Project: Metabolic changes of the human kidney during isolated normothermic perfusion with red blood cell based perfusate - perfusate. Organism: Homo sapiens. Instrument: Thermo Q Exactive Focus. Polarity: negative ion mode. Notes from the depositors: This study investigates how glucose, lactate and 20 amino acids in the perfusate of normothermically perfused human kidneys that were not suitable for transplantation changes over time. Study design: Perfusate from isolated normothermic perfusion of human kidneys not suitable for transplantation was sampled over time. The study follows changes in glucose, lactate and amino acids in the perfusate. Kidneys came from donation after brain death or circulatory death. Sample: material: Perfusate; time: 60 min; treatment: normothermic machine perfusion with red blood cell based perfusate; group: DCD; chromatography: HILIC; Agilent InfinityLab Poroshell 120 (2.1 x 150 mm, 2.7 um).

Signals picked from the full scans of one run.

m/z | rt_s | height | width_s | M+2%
119.001 | 854 | 5.2e4 | 22 | -
201.412 | 854 | 3.2e4 | 31 | -
156.894 | 854 | 3.1e4 | 9 | -
87.045 | 855 | 4.7e4 | 32 | -
78.958 | 855 | 2.3e5 | 4 | -
119.070 | 855 | 4.8e4 | 2 | -
111.020 | 856 | 3.8e4 | 79 | -
85.029 | 856 | 6.0e4 | 15 | -
76.970 | 856 | 5.0e4 | 2 | -
125.900 | 856 | 4.5e4 | 7 | -
78.958 | 857 | 2.2e5 | 4 | -
125.900 | 857 | 3.9e4 | 2 | -
175.019 | 859 | 2.1e5 | 7 | -
119.069 | 859 | 5.2e4 | 12 | -
76.970 | 859 | 5.9e4 | 12 | -
175.006 | 860 | 3.7e4 | 2 | -
76.979 | 860 | 3.2e4 | 11 | -
88.988 | 860 | 1.8e5 | 214 | -
156.893 | 861 | 3.1e4 | 7 | -
174.907 | 861 | 4.3e4 | 15 | -
125.900 | 861 | 3.9e4 | 5 | -
136.991 | 862 | 5.3e4 | 5 | -
123.022 | 862 | 9.3e4 | 51 | -
78.958 | 863 | 2.1e5 | 7 | -
118.999 | 864 | 4.5e4 | 6 | -
174.893 | 865 | 1.8e5 | 6 | -
80.975 | 865 | 1.5e5 | 28 | -
175.017 | 866 | 2.1e5 | 6 | -
144.975 | 866 | 8.8e4 | 43 | -
96.977 | 866 | 8.3e4 | 3 | -
174.906 | 866 | 4.6e4 | 8 | -
78.958 | 867 | 2.2e5 | 1 | -
292.893 | 867 | 8.5e4 | 346 | -
156.894 | 868 | 3.2e4 | 9 | -
151.061 | 869 | 3.1e4 | 4 | -
174.892 | 869 | 1.6e5 | 1 | -
136.991 | 869 | 5.2e4 | 10 | -
122.033 | 869 | 3.6e4 | 40 | -
207.014 | 870 | 3.4e4 | 81 | -
174.895 | 871 | 2.2e5 | 2 | -
